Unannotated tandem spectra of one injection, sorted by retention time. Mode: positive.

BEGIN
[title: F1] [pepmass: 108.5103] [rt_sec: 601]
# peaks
107.0036; 0.059
106.0071; 0.275
105.0080; 0.226
103.9433; 0.054
100.0122; 0.080
98.0000; 0.065
97.0011; 0.178
96.0016; 0.660
95.0031; 0.230
93.9457; 0.037
88.9934; 0.050
87.9963; 0.124
86.9959; 1.000
85.9976; 0.178
84.9948; 0.076
82.9899; 0.061
75.9360; 0.041
END

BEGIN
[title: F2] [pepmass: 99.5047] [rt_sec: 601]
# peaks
97.9998; 0.077
97.0023; 1.000
96.0010; 0.238
88.9947; 0.149
87.9958; 0.413
86.9959; 0.220
78.9891; 0.130
END

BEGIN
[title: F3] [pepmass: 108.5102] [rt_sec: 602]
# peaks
106.0082; 0.064
105.0067; 0.102
104.0092; 0.037
99.9403; 0.040
97.0029; 0.071
96.0012; 0.738
95.0043; 0.149
86.9956; 1.000
86.0008; 0.034
77.9890; 0.068
END

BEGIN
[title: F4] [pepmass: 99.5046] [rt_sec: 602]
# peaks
97.9986; 0.205
97.0016; 1.000
96.0019; 0.346
90.9384; 0.044
88.9966; 0.067
87.9963; 0.375
86.9961; 0.405
78.9897; 0.084
END

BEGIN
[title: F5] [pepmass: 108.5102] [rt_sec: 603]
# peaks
105.0075; 0.119
97.0030; 0.043
96.0012; 0.813
95.0037; 0.090
86.9956; 1.000
85.9980; 0.096
77.9901; 0.106
END

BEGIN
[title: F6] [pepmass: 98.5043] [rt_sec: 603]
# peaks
97.0021; 0.759
96.0015; 1.000
94.9974; 0.052
92.9905; 0.033
91.9387; 0.043
91.0375; 0.033
90.9383; 0.100
89.9340; 0.039
88.9913; 0.087
88.9439; 0.053
87.9955; 0.380
86.9955; 0.922
85.9984; 0.131
77.9910; 0.086
END

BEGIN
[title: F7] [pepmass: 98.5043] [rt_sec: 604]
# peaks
97.0019; 0.309
96.0011; 1.000
95.0025; 0.043
90.9404; 0.043
87.9957; 0.068
86.9956; 0.777
85.9977; 0.033
77.9901; 0.094
END

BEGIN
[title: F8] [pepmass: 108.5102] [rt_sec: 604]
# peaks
105.0079; 0.126
99.9392; 0.035
97.0023; 0.047
96.0014; 0.962
95.0027; 0.075
86.9959; 1.000
85.9963; 0.130
77.9895; 0.100
END

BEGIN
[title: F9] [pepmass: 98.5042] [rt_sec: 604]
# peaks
97.0016; 0.129
96.0013; 1.000
95.0036; 0.059
90.9397; 0.061
87.9965; 0.045
86.9962; 0.943
77.9897; 0.096
END

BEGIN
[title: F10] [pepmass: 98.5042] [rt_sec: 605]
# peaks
97.0020; 0.103
96.0011; 1.000
95.0038; 0.034
90.9412; 0.051
87.9960; 0.038
86.9958; 0.952
85.9977; 0.060
77.9905; 0.094
END

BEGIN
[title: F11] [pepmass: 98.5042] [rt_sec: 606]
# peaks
97.0023; 0.073
96.0011; 1.000
90.9399; 0.043
86.9960; 0.999
85.9980; 0.046
77.9901; 0.083
END

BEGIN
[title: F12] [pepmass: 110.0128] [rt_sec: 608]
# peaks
105.0068; 0.104
99.9401; 0.033
99.0044; 0.058
97.0010; 0.051
96.0013; 0.790
86.9955; 1.000
85.9985; 0.059
77.9902; 0.102
END

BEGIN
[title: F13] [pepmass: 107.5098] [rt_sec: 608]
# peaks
105.0039; 0.168
104.0052; 0.090
102.9425; 0.051
99.9358; 0.048
97.9462; 0.078
97.9296; 0.096
96.8864; 0.090
95.0572; 0.042
95.0051; 0.940
88.9233; 0.060
86.9956; 0.251
85.9974; 1.000
84.9985; 0.063
84.0041; 0.096
75.9917; 0.105
END

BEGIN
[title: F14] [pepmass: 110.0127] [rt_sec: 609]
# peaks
105.0069; 0.070
99.0054; 0.050
97.0018; 0.033
96.0013; 0.661
86.9955; 1.000
85.9979; 0.038
77.9897; 0.080
END

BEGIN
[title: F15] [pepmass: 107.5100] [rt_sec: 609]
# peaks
105.0069; 0.099
104.0065; 0.058
100.0772; 0.058
99.0083; 0.088
95.9996; 0.159
95.0036; 1.000
93.0123; 0.151
90.9385; 0.044
90.8947; 0.134
89.9320; 0.052
88.9229; 0.230
86.9974; 0.304
85.9982; 0.463
END

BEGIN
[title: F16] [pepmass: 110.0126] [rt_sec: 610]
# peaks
105.0068; 0.081
99.9408; 0.032
99.0046; 0.081
97.0017; 0.039
96.0013; 0.691
95.0032; 0.033
86.9954; 1.000
85.9974; 0.054
77.9904; 0.075
END

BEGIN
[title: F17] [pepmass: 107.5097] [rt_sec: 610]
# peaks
105.0082; 0.128
104.0094; 0.148
99.9393; 0.078
97.9443; 0.144
96.0012; 0.638
95.0044; 0.214
94.0105; 0.136
89.9559; 0.119
88.9453; 0.148
88.9203; 0.078
86.9957; 0.235
85.9982; 1.000
85.9304; 0.091
84.9981; 0.132
77.9884; 0.049
END

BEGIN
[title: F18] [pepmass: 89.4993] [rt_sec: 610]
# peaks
86.9955; 1.000
85.9970; 0.073
77.9894; 0.086
END

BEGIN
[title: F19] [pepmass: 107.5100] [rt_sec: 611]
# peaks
104.0072; 0.081
98.0066; 0.112
96.0004; 0.067
95.0037; 0.443
93.0126; 0.059
90.9423; 0.087
90.8951; 0.056
89.9237; 0.048
88.9243; 0.123
88.0779; 0.050
86.9970; 0.359
86.9802; 0.062
86.0915; 0.062
85.9979; 1.000
81.9274; 0.048
77.9890; 0.090
76.9952; 0.177
END

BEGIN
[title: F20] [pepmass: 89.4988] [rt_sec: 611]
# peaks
86.9958; 1.000
85.9980; 0.080
77.9922; 0.047
END

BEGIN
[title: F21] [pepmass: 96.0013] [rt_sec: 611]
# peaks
96.0005; 0.368
88.9436; 0.172
85.9972; 1.000
85.0068; 0.276
84.9958; 0.264
81.9790; 0.368
END

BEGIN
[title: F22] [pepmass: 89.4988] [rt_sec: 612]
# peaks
86.9962; 1.000
85.9964; 0.061
77.9905; 0.060
END

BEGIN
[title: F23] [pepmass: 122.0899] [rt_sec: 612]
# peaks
122.0888; 0.097
117.9469; 0.047
115.9546; 0.032
115.9348; 0.055
113.9549; 0.181
109.9382; 0.055
106.0681; 0.071
105.0628; 1.000
100.9489; 0.032
99.9396; 0.121
90.9393; 0.101
END

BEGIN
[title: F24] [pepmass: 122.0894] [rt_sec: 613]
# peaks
122.0883; 0.059
115.9362; 0.055
113.9570; 0.270
107.9411; 0.050
106.0634; 0.100
105.0620; 1.000
100.9380; 0.061
99.9403; 0.147
END

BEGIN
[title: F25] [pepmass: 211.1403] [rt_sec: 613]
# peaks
211.1402; 1.000
206.0281; 0.047
202.9845; 0.070
183.1469; 0.120
179.9778; 0.029
176.9444; 0.042
165.9521; 0.044
154.0712; 0.097
149.9340; 0.084
148.9781; 0.050
144.0004; 0.078
143.9681; 0.055
131.9648; 0.076
131.9216; 0.078
129.9757; 0.081
125.9787; 0.089
116.9704; 0.039
115.0886; 0.068
114.0843; 0.091
97.0560; 0.044
90.9360; 0.047
87.0908; 0.070
86.9464; 0.076
86.0977; 0.042
84.9506; 0.133
END

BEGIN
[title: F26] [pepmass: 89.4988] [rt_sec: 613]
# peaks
87.9964; 0.063
86.9961; 1.000
85.9981; 0.090
77.9894; 0.047
END

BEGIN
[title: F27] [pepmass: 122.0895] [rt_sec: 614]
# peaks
122.0905; 0.164
115.9272; 0.033
113.9545; 0.110
106.0663; 0.132
105.0621; 1.000
103.0449; 0.044
99.9395; 0.065
97.9433; 0.035
90.9380; 0.074
88.0146; 0.036
79.0458; 0.031
END

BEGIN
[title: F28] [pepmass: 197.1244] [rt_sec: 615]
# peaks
197.1248; 1.000
190.9796; 0.076
182.9595; 0.060
181.9821; 0.062
175.9620; 0.067
172.9739; 0.067
170.9773; 0.042
169.1257; 0.053
163.9418; 0.053
160.9013; 0.049
157.9910; 0.031
156.9646; 0.073
154.0662; 0.045
149.9555; 0.038
141.9438; 0.036
141.1321; 0.040
140.9464; 0.129
125.9575; 0.047
124.1054; 0.109
120.0039; 0.058
117.9225; 0.060
113.9776; 0.031
113.0089; 0.085
102.9419; 0.036
100.0694; 0.056
98.0579; 0.065
83.9204; 0.042
83.9095; 0.051
END

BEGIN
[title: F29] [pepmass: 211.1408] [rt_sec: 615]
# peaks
211.1414; 1.000
208.8810; 0.059
194.1087; 0.043
189.0619; 0.077
189.0112; 0.049
174.9843; 0.049
171.9844; 0.034
169.9563; 0.043
162.0027; 0.047
155.0763; 0.042
154.0733; 0.047
149.9406; 0.047
147.9428; 0.045
139.0452; 0.057
138.1239; 0.040
132.9721; 0.042
129.0953; 0.036
125.9790; 0.069
120.9731; 0.091
115.9541; 0.032
114.9623; 0.022
114.0858; 0.093
88.8984; 0.042
87.0921; 0.042
86.0887; 0.103
84.9509; 0.083
84.0347; 0.057
80.0414; 0.067
END

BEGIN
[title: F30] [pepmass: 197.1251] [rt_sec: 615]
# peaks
197.1236; 1.000
195.1084; 0.033
193.0041; 0.057
191.0182; 0.052
174.0224; 0.059
172.9700; 0.057
169.1280; 0.178
167.9645; 0.052
156.9295; 0.043
155.9750; 0.076
155.0664; 0.062
154.9626; 0.109
154.0707; 0.076
153.9480; 0.073
153.1430; 0.047
153.0600; 0.059
143.9698; 0.031
143.0589; 0.071
141.1332; 0.078
140.9447; 0.097
140.1028; 0.052
119.9442; 0.038
118.9387; 0.090
113.9788; 0.052
111.0376; 0.062
100.0662; 0.045
99.0551; 0.043
END

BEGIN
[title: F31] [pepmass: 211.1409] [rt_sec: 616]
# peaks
211.1405; 1.000
204.9689; 0.047
194.1127; 0.058
191.9336; 0.047
183.1475; 0.052
169.0910; 0.055
168.9436; 0.055
168.0339; 0.079
167.9448; 0.047
164.9806; 0.047
164.8985; 0.045
155.1453; 0.100
154.0691; 0.144
148.9377; 0.047
138.1212; 0.228
131.9260; 0.042
127.1165; 0.055
115.9594; 0.055
114.9792; 0.055
113.9597; 0.076
112.9596; 0.060
90.8986; 0.081
86.0882; 0.289
86.0685; 0.058
84.9472; 0.052
END

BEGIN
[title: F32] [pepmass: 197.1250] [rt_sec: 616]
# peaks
197.1256; 1.000
178.9958; 0.074
177.9001; 0.077
176.9684; 0.056
173.9669; 0.113
169.1290; 0.106
162.9661; 0.081
158.0177; 0.063
157.9976; 0.095
156.9581; 0.077
154.0692; 0.074
141.9789; 0.077
140.9485; 0.063
135.9429; 0.081
132.9472; 0.074
131.9453; 0.053
128.9574; 0.102
126.0693; 0.053
124.1026; 0.144
123.9407; 0.070
118.9370; 0.106
115.9153; 0.095
104.9767; 0.074
81.0381; 0.102
END

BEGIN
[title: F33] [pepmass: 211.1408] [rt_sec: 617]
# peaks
211.1408; 1.000
193.1260; 0.022
192.1103; 0.022
186.9709; 0.034
183.1429; 0.063
180.0121; 0.023
177.1622; 0.027
171.9666; 0.023
170.9058; 0.026
169.9408; 0.023
162.0081; 0.031
160.9054; 0.035
156.1605; 0.022
154.0732; 0.019
149.9343; 0.035
148.9600; 0.031
143.9917; 0.081
141.0959; 0.068
138.1165; 0.038
132.9676; 0.024
131.9251; 0.024
110.0648; 0.028
102.9639; 0.027
100.9337; 0.035
86.0890; 0.089
84.9513; 0.144
END

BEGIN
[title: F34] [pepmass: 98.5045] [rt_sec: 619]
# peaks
97.0037; 0.085
96.1338; 0.060
96.0020; 1.000
95.9610; 0.043
90.9399; 0.090
88.9910; 0.078
87.9942; 0.083
86.9954; 0.965
86.0014; 0.052
77.9883; 0.078
END

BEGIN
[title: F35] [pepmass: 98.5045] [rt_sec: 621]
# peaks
96.0010; 0.395
95.8559; 0.054
90.9366; 0.035
87.8859; 0.111
86.9960; 1.000
86.0001; 0.070
77.9899; 0.172
END

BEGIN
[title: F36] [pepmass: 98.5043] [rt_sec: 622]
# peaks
97.0030; 0.043
96.0005; 0.491
90.9407; 0.034
86.9955; 1.000
84.9363; 0.051
77.9898; 0.055
END

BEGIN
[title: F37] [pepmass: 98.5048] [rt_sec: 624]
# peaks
96.0035; 0.341
86.9967; 1.000
86.1192; 0.084
77.9910; 0.070
END

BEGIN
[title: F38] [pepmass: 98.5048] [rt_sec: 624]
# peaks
96.0017; 1.000
86.9955; 0.755
85.9994; 0.181
END

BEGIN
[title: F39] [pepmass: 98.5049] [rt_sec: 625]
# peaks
96.0024; 1.000
95.0046; 0.152
92.9381; 0.046
90.9395; 0.181
86.9979; 0.810
77.9877; 0.101
END

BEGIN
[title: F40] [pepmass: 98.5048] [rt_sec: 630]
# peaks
96.0023; 1.000
90.9399; 0.164
86.9971; 0.379
77.9891; 0.070
76.9916; 0.137
END

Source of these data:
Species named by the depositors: Homo sapiens
Instrument: maXis
Strain: Escherichia coli MS 145-7
Material: culture supernatant
Setting: aerobic
Method: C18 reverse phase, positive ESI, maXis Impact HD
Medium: tryptic soy broth
Extract: SPE, 100% methanol elution
Dataset: HMP cultures full set
Tags: bacteria, cultures, gut
Accession: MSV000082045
